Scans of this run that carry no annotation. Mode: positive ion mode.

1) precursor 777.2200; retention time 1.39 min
137.0488:5 150.0565:2 153.0560:5 166.0499:48 167.0546:3 178.0498:48 179.0562:5 181.0370:9 194.0449:66 195.0512:6 196.0604:83 197.0666:7 208.0638:8 212.0554:25 224.0344:5 224.0552:100 225.0628:14 242.0658:38

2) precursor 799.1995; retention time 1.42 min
185.0420:68 186.0466:5 191.0571:7 203.0541:5 231.0473:38 276.0434:3 282.0338:4 294.0314:4 326.0762:5 396.0932:27 409.1024:4 410.1130:14 426.1004:100 427.1127:16 542.0930:3 626.3222:4

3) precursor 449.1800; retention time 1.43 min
85.0298:15 137.0479:5 153.0564:5 155.0704:47 173.0831:5 181.0388:12 196.0604:67 197.0670:5 208.0636:7 217.1090:7 224.0555:100 225.0621:14 242.0699:28 287.0592:22 288.0601:5 389.1878:5 433.2070:40 434.2200:6

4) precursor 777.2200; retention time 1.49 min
110.0616:3 123.0444:3 137.0472:4 153.0547:5 166.0499:58 167.0536:4 178.0499:38 181.0372:12 194.0449:66 195.0486:9 196.0605:72 197.0667:7 208.0607:7 212.0554:27 224.0553:100 225.0590:11 242.0658:32 243.0690:4

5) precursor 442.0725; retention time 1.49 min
85.0295:5 180.0674:6 185.0426:28 192.0409:9 193.0488:6 206.0456:13 208.0604:100 233.0814:5 270.0333:19 279.0883:13 282.0648:4 288.0436:5 294.0282:38 312.0387:21 336.0438:18 396.0686:17 397.0700:4 397.1165:12

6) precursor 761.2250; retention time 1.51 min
150.0549:10 166.0498:4 178.0499:100 179.0533:11 181.0369:2 194.0446:4 196.0604:42 197.0639:5 208.0603:18 209.0634:2 224.0552:21 225.0588:3 226.0709:5 242.0655:6

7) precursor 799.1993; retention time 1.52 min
185.0420:79 186.0476:3 191.0579:14 203.0525:12 231.0473:42 232.0538:2 282.0308:3 296.0656:3 312.0405:2 380.0960:2 396.0921:17 397.1019:3 410.1140:8 426.1008:100 427.1051:19 442.0804:5 477.0812:2 495.0886:3

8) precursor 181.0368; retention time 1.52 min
95.0142:6 113.9640:45 120.0812:8 121.0663:5 131.9743:24 136.0394:29 137.0486:6 141.9606:6 152.0606:7 152.1070:43 153.1122:6 159.9693:10 163.0389:6 164.0342:31 165.0430:6 166.0136:79 167.0198:7 181.0369:100

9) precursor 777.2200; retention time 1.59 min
110.0603:3 137.0471:4 138.0551:3 153.0541:5 166.0499:69 167.0535:6 178.0499:27 181.0369:13 194.0448:79 195.0483:9 196.0605:74 197.0639:7 208.0605:6 212.0553:31 213.0590:3 224.0553:100 225.0590:12 242.0658:33

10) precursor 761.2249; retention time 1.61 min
150.0550:11 166.0500:4 178.0499:100 179.0533:11 181.0369:2 194.0447:5 196.0604:39 197.0637:4 208.0603:20 224.0552:22 225.0591:3 226.0711:4 242.0654:5

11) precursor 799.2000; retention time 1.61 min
169.0497:3 185.0421:71 186.0490:5 191.0551:9 203.0527:13 231.0474:41 232.0543:3 246.0411:3 296.0662:3 396.0912:15 397.1028:4 409.1048:4 410.1121:3 426.1004:100 427.1041:21 428.1133:4 441.1454:3 495.0925:3

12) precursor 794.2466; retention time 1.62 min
85.0298:3 137.0486:2 153.0567:5 166.0499:18 181.0370:11 194.0447:20 196.0604:61 197.0640:6 208.0605:5 212.0553:12 224.0553:100 225.0589:14 242.0428:3 242.0658:51 243.0732:6

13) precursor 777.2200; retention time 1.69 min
123.0443:3 137.0471:5 138.0551:3 153.0543:5 166.0499:72 167.0534:7 178.0499:21 181.0369:12 194.0448:81 195.0483:9 196.0604:68 197.0638:7 208.0603:6 212.0553:29 213.0585:4 224.0553:100 225.0591:12 242.0657:29

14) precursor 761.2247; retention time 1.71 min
150.0550:10 166.0500:5 178.0499:100 179.0533:11 180.0666:2 181.0367:2 194.0448:6 196.0605:38 197.0638:4 208.0604:23 209.0637:3 212.0552:2 224.0553:23 225.0591:3 226.0714:5 242.0657:6

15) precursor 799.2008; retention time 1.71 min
169.0473:3 185.0421:66 186.0485:5 191.0554:12 203.0527:15 209.9878:3 218.0419:3 231.0475:39 232.0513:3 246.0410:3 296.0630:3 396.0912:14 397.0981:3 409.0992:4 410.1110:3 426.1005:100 427.1036:22 495.0835:3

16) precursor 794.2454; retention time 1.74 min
85.0292:2 137.0471:3 153.0547:5 166.0499:15 181.0371:10 194.0449:19 196.0605:55 197.0640:6 208.0604:4 212.0553:11 224.0554:100 225.0591:13 242.0658:55 243.0694:7

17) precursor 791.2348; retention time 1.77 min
166.0499:2 178.0497:7 180.0653:10 181.0394:3 193.0370:3 194.0450:2 196.0603:16 208.0603:100 209.0638:13 224.0346:3 224.0552:41 225.0625:5 226.0710:19 242.0657:10

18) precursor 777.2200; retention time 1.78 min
110.0604:3 123.0441:3 137.0472:4 138.0553:3 153.0544:4 166.0499:61 167.0534:5 178.0498:11 181.0368:9 194.0448:68 195.0483:8 196.0604:52 197.0638:5 208.0605:4 212.0553:26 224.0553:100 225.0588:12 242.0656:27

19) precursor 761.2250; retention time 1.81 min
150.0549:10 166.0499:6 178.0498:100 179.0533:10 180.0665:2 181.0367:2 194.0447:7 196.0604:41 197.0638:4 208.0603:25 209.0632:3 212.0550:3 224.0552:39 225.0587:5 226.0716:5 242.0656:10

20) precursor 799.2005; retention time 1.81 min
185.0421:47 186.0460:3 191.0553:8 203.0524:9 231.0475:28 232.0509:3 264.0475:8 396.0908:14 397.0943:3 426.1004:100 427.1039:21 428.1072:3

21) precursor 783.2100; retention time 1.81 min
185.0421:28 191.0553:4 203.0523:6 218.0424:9 231.0473:12 248.0527:6 264.0477:6 380.0949:100 381.0980:19 410.1058:36 411.1202:12 426.1004:66 427.1040:15

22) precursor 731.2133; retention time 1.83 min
150.0550:10 166.0499:16 178.0499:100 179.0533:10 194.0448:21 195.0484:3 196.0604:29 197.0639:3 212.0553:8

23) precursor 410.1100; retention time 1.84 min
85.0295:1 176.0341:2 185.0422:13 203.0554:2 214.1602:3 230.0462:1 232.1718:1 248.0296:2 248.0529:32 249.0601:4 249.1124:1 410.1057:100

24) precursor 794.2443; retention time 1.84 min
85.0289:2 137.0471:3 153.0542:3 166.0499:15 181.0368:9 194.0448:24 195.0488:2 196.0604:57 197.0639:5 208.0605:3 212.0553:16 224.0552:100 225.0589:12 242.0657:54 243.0690:7

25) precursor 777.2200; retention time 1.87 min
110.0603:4 123.0441:5 137.0471:5 138.0551:4 153.0543:6 166.0498:80 167.0533:7 178.0497:19 181.0368:12 194.0447:90 195.0482:10 196.0604:71 197.0637:6 208.0603:7 212.0552:27 224.0552:100 225.0590:12 242.0656:25

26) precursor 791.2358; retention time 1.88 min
178.0497:5 180.0654:8 181.0370:3 193.0369:3 196.0604:16 197.0667:2 208.0603:100 209.0637:11 224.0552:27 225.0588:4 226.0708:22 227.0768:2 242.0656:7

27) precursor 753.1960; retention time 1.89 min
185.0419:10 218.0423:9 231.0473:4 380.0278:3 380.0501:4 380.0949:100 381.0983:19 382.1009:2 396.0902:6

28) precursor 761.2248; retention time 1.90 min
150.0549:10 166.0499:5 178.0498:100 179.0532:11 180.0663:3 181.0367:3 194.0447:7 196.0604:42 197.0638:4 208.0603:31 209.0638:3 212.0553:3 224.0552:21 225.0589:3 226.0709:7 242.0657:5

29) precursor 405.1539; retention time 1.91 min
137.0471:3 178.0498:7 180.0655:11 181.0368:3 193.0370:3 196.0604:11 197.0638:4 208.0603:100 209.0637:14 224.0552:14 225.0587:6 226.0711:12

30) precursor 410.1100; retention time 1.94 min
176.0729:1 185.0421:12 203.0526:2 230.0424:2 248.0291:2 248.0529:31 249.0599:4 410.1057:100

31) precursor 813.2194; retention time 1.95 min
178.0522:2 185.0422:12 196.0605:3 231.0511:4 248.0529:18 410.0311:3 410.1057:100 411.1208:20 426.1011:10 427.1139:2 442.0841:2

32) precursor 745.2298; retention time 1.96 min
110.0603:2 123.0442:2 138.0550:2 150.0550:9 166.0499:52 178.0499:100 179.0532:11 180.0658:8 194.0448:60 196.0604:26 197.0636:3 208.0604:84 209.0639:9 212.0552:23 226.0709:15

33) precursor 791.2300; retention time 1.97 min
178.0498:7 180.0655:10 181.0370:2 193.0371:3 196.0604:14 208.0604:100 209.0638:12 224.0553:24 225.0589:3 226.0709:21 227.0743:2 242.0658:6

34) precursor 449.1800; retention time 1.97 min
124.0395:9 137.0475:3 153.0565:5 155.0703:10 164.0341:7 166.0497:6 181.0368:9 196.0604:43 197.0638:6 208.0638:7 209.0812:10 224.0553:83 225.0587:13 242.0659:15 268.0817:8 287.0549:100 288.0581:20 433.2069:10

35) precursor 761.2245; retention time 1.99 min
150.0549:10 166.0499:7 178.0498:100 179.0532:11 180.0662:3 181.0367:2 194.0447:8 196.0604:40 197.0637:4 208.0603:39 209.0637:4 212.0551:3 224.0552:19 225.0588:3 226.0709:9 242.0656:5

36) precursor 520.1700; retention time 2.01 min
85.0290:7 119.0494:2 127.0407:3 131.0508:7 145.0495:4 150.0548:11 155.1181:3 178.0499:100 179.0533:10 196.0605:19 197.0669:2 257.1975:2 265.0858:9

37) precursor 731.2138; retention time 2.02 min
150.0549:10 166.0498:16 178.0498:100 179.0531:10 194.0447:18 196.0603:27 197.0636:3 212.0552:7

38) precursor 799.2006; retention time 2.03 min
169.0470:3 185.0420:80 186.0457:6 191.0553:14 203.0526:18 218.0422:3 231.0474:47 232.0511:3 246.0371:3 396.0902:14 397.0933:3 409.0976:3 426.1004:100 427.1037:21 428.1065:3

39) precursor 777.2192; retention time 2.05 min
110.0603:5 122.0602:3 123.0442:5 137.0471:6 138.0551:5 153.0544:6 166.0499:91 167.0533:9 181.0368:13 194.0448:100 195.0483:11 196.0604:62 197.0638:6 212.0552:35 213.0587:4 224.0552:96 225.0590:12 242.0656:21

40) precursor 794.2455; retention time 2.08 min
137.0470:3 153.0544:4 166.0498:15 181.0368:10 194.0447:18 196.0604:59 197.0638:6 212.0552:12 224.0552:100 225.0589:13 242.0657:54 243.0689:6

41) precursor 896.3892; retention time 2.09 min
98.0970:5 100.0772:2 119.0494:3 129.1387:2 155.1179:9 212.1762:2 214.1917:4 229.2022:6 251.0701:5 265.0858:15 266.0890:3 322.1428:3 450.2388:3 464.2545:7 476.2531:3 493.2808:100 494.2840:38 495.2871:4

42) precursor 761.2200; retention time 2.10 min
150.0550:10 166.0502:2 178.0284:3 178.0499:100 179.0534:12 181.0369:3 194.0451:3 196.0604:40 197.0638:4 208.0603:10 224.0553:23 225.0591:3 242.0656:6

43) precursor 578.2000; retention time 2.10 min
85.0291:2 130.0668:5 138.0550:4 140.0707:9 145.0287:3 145.0779:3 150.0552:5 157.0760:29 158.0796:4 177.0546:12 203.0815:100 204.0850:14 214.0710:8 325.1180:13 326.1209:3 342.1447:25 343.1489:6 578.1979:4

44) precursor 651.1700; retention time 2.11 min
85.0295:5 105.0194:5 127.0405:9 172.0990:4 181.0390:3 184.0762:3 185.0422:78 186.0486:5 191.0551:18 196.0607:18 203.0525:15 224.0551:32 231.0479:48 246.0387:4 287.1869:3 426.1006:100 427.1020:20 633.6659:3

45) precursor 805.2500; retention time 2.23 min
122.0603:2 123.0443:4 137.0473:4 138.0554:3 153.0546:5 166.0499:100 167.0535:9 181.0370:9 194.0448:23 195.0508:4 196.0605:66 197.0638:6 208.0604:3 224.0553:17 225.0624:6 226.0710:8 256.0815:4 493.2810:3

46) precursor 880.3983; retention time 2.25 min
98.0969:5 100.0761:2 112.1124:2 119.0493:3 120.0575:2 155.1178:9 212.1758:2 214.1912:3 229.2021:6 251.0700:6 265.0857:16 266.0891:3 450.2379:4 464.2542:6 476.2542:3 493.2808:100 494.2838:37 495.2869:4

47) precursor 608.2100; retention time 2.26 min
85.0290:3 130.0652:5 155.0575:2 157.0760:30 158.0797:4 166.0499:11 170.0811:20 180.0653:2 195.0527:3 203.0815:100 204.0849:14 244.0816:3 297.1228:2 355.1287:9 356.1317:2 372.1552:19 373.1585:5

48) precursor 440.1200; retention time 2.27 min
95.0108:32 96.0187:39 97.0265:36 113.0212:43 125.0227:24 127.0369:28 128.0446:24 141.0522:34 157.0494:36 169.0471:69 185.0420:41 186.0496:23 230.0420:23 231.0473:20 246.0371:71 266.9823:26 409.0977:100 410.1009:28

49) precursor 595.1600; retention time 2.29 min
166.0500:52 325.0704:47 337.0699:32 355.0809:70 367.0810:45 379.0802:55 409.0912:100 410.0946:30 421.0913:64 427.1017:29 439.1023:80 440.1055:27 457.1129:69 458.1166:24 463.1011:26 511.1227:32 541.1337:43 559.1459:34

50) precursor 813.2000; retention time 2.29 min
141.0542:3 143.0122:5 144.0202:5 166.0500:22 169.0488:5 174.0305:5 185.0449:13 194.0468:3 202.0257:3 216.0086:3 231.0480:15 379.0873:25 380.0982:8 395.0611:100 396.0635:18 397.0704:9 410.1119:5 426.0942:14

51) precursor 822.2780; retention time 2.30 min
137.0471:4 153.0545:7 164.0339:2 166.0499:39 167.0534:4 181.0369:13 194.0448:12 195.0506:2 196.0604:100 197.0638:10 208.0605:3 224.0553:36 225.0616:11 226.0708:9 238.0708:2 256.0813:22 257.0844:3

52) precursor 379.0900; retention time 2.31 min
83.0118:13 95.0108:41 96.0186:40 97.0276:53 107.0118:14 113.0226:45 114.0297:16 125.0211:39 127.0367:30 128.0449:19 139.0384:12 141.0523:51 157.0472:45 158.0551:16 169.0472:100 208.0639:19 216.0308:11 379.0894:26

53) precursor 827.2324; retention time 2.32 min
96.0187:15 97.0266:14 113.0213:18 127.0368:13 128.0445:15 141.0523:16 157.0472:19 166.0499:18 169.0471:29 185.0421:35 186.0496:15 230.0421:14 231.0475:32 246.0373:29 379.0872:42 409.0979:100 410.1026:30 440.1157:31

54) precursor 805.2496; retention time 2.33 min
95.0496:2 122.0603:2 123.0442:4 137.0472:4 138.0551:3 153.0545:5 166.0499:100 167.0534:8 181.0369:10 194.0448:27 195.0502:4 196.0604:62 197.0639:7 208.0605:2 224.0553:16 225.0621:6 226.0709:11 256.0814:4

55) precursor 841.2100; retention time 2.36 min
96.0196:12 97.0266:8 113.0213:11 141.0525:9 157.0470:12 166.0501:23 169.0472:29 185.0422:34 186.0499:10 191.0579:12 213.0370:71 231.0476:44 259.0424:31 379.0873:100 380.0909:24 410.1053:16 454.0954:82 455.0988:18

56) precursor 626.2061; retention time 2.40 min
95.0108:7 96.0187:8 97.0264:8 113.0212:8 125.0226:6 127.0383:6 128.0447:6 141.0540:7 157.0471:10 169.0471:16 185.0420:29 186.0492:8 230.0425:5 231.0474:33 285.0868:12 379.0871:100 380.0910:24 410.1055:15

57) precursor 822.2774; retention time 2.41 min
137.0471:3 153.0546:7 164.0343:2 166.0499:33 167.0534:3 181.0370:13 194.0449:11 196.0604:100 197.0638:10 224.0553:38 225.0617:11 226.0711:7 238.0708:3 256.0814:26 257.0846:3 447.3467:2

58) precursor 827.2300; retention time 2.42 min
95.0108:11 96.0187:13 97.0265:13 113.0213:15 125.0211:12 128.0446:12 141.0522:13 157.0472:15 169.0471:25 185.0421:32 186.0496:12 230.0422:12 231.0473:30 246.0371:27 379.0873:37 409.0978:100 410.1028:30 440.1162:29

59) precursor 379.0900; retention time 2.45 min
83.0118:16 95.0108:45 96.0187:43 97.0265:50 113.0211:40 114.0290:16 125.0226:36 127.0367:36 128.0446:21 139.0383:14 141.0522:51 156.0414:11 157.0470:47 158.0565:12 169.0471:100 185.0450:12 186.0529:11 379.0882:23

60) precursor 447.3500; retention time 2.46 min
85.0296:6 89.0608:7 166.0498:94 177.0700:19 187.1499:6 194.0446:49 195.0529:6 196.0634:38 203.1462:6 205.1256:7 224.0551:100 232.1452:6 233.1555:10 242.0681:10 251.1315:19 251.1679:7 287.0602:15 287.1301:32

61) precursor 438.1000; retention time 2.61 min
85.0299:10 96.0188:19 109.0285:11 127.0404:10 141.0536:19 151.0389:9 153.0181:9 155.0703:37 169.0472:100 197.0453:10 213.0372:12 246.0410:8 275.1294:9 277.1099:9 277.1459:15 407.0818:34 408.0957:9 409.0986:12

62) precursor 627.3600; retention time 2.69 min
85.0298:6 97.0296:1 111.1058:1 127.0403:1 129.0564:1 137.0612:2 167.0719:1 177.0559:2 181.0508:2 196.0631:4 209.0825:1 232.7525:1 237.1138:1 317.0656:18 318.0688:16 319.0710:19 320.0791:3 627.3563:100

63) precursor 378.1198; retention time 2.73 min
81.0713:3 89.0612:11 109.0300:5 133.0860:7 166.0525:3 177.1146:3 181.1248:3 185.0269:5 272.0953:3 302.0716:3 316.0876:4 317.0889:12 332.0573:3 332.1127:100 333.1157:26 334.1249:4 360.1073:13 361.1184:4

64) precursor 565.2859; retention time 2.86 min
127.0392:6 138.0566:4 147.0441:8 151.0390:7 163.0412:7 166.0499:19 177.0545:9 181.0494:7 194.0454:5 207.0650:11 331.2087:36 332.2127:8 403.2300:58 404.2328:12 445.2487:4 493.2625:11 505.2712:5 565.2828:100

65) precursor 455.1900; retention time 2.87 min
85.0297:4 109.0294:2 127.0407:4 131.0868:2 133.1024:2 151.1139:4 165.1295:4 173.1347:2 189.0933:4 191.0718:2 191.1093:6 191.1456:5 205.0524:5 209.1534:14 232.0723:3 293.1407:5 293.1765:4 455.1873:100

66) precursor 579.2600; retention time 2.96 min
110.0614:5 127.0407:7 131.0495:8 138.0551:24 145.0285:17 163.0749:11 166.0499:82 177.0546:100 178.0587:8 194.0476:9 207.0684:5 273.1719:6 321.1020:5 345.1875:19 417.2092:32 418.2206:7 507.2527:6 579.2629:35

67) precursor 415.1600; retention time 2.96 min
89.0602:3 95.0506:2 109.0298:2 127.0407:2 133.0877:2 149.0490:2 165.0447:2 166.0499:31 167.0558:2 167.0724:5 181.0495:3 194.0477:4 208.0605:5 219.1416:2 239.1253:13 240.1324:2 281.1406:2 415.1570:100

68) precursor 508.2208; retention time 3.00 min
121.0649:10 125.0598:6 131.0491:6 148.0517:13 149.0597:22 151.0389:84 152.0422:9 162.0311:7 163.0751:6 169.0493:14 177.0545:24 181.0859:9 191.0702:25 209.0806:31 210.0857:7 237.0755:100 238.0790:17 295.0804:8

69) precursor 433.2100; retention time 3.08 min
83.0506:10 85.0297:7 111.0444:13 127.0401:5 155.0702:100 156.0759:10 166.0497:51 167.0554:6 173.0812:22 181.0518:7 185.0437:5 194.0447:12 196.0634:18 209.1565:7 217.1103:12 271.1349:13 389.1881:9 433.2101:33

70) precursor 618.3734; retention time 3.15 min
81.0349:3 85.0292:12 89.0608:3 103.0709:3 103.0769:12 109.0296:3 117.0927:26 127.0391:13 131.0704:100 132.0751:3 145.0511:4 161.0614:4 175.1351:10 177.0559:3 189.1142:3 275.1153:3 439.2975:7 447.3520:4

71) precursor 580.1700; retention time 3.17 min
145.0284:18 166.0500:3 175.0394:4 177.0546:100 178.0580:11 207.0652:12 224.0556:5 321.0966:6 339.1139:4

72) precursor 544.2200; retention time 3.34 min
85.0298:15 103.0393:20 123.0090:10 127.0391:33 145.0304:26 145.0514:10 147.0460:22 166.0523:13 169.0131:50 177.0547:98 178.0604:13 235.1234:13 254.1384:37 266.1426:14 284.1489:100 285.1529:20 498.2094:23 544.2255:6

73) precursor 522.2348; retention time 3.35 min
103.0558:3 121.0650:5 131.0493:6 133.0664:3 148.0517:11 149.0598:13 162.0310:7 163.0753:5 177.0546:14 181.0860:8 191.0702:22 192.0760:6 193.0860:4 209.0809:13 224.1073:3 237.0423:3 237.0756:100 238.0789:18

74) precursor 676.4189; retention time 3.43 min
85.0251:3 85.0298:12 97.0295:3 103.0769:15 113.0972:3 117.0928:17 127.0407:10 131.0704:100 132.0753:9 133.0656:3 141.0202:9 145.0497:15 163.0614:3 175.1346:3 177.0556:6 189.1142:4 447.3521:3 535.4780:3

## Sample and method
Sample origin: Zea mays
Instrument: Q-Exactive
Method: Q-Exactive LC-MS/MS
Health: infected
Data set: 3D-Maize I
Accession: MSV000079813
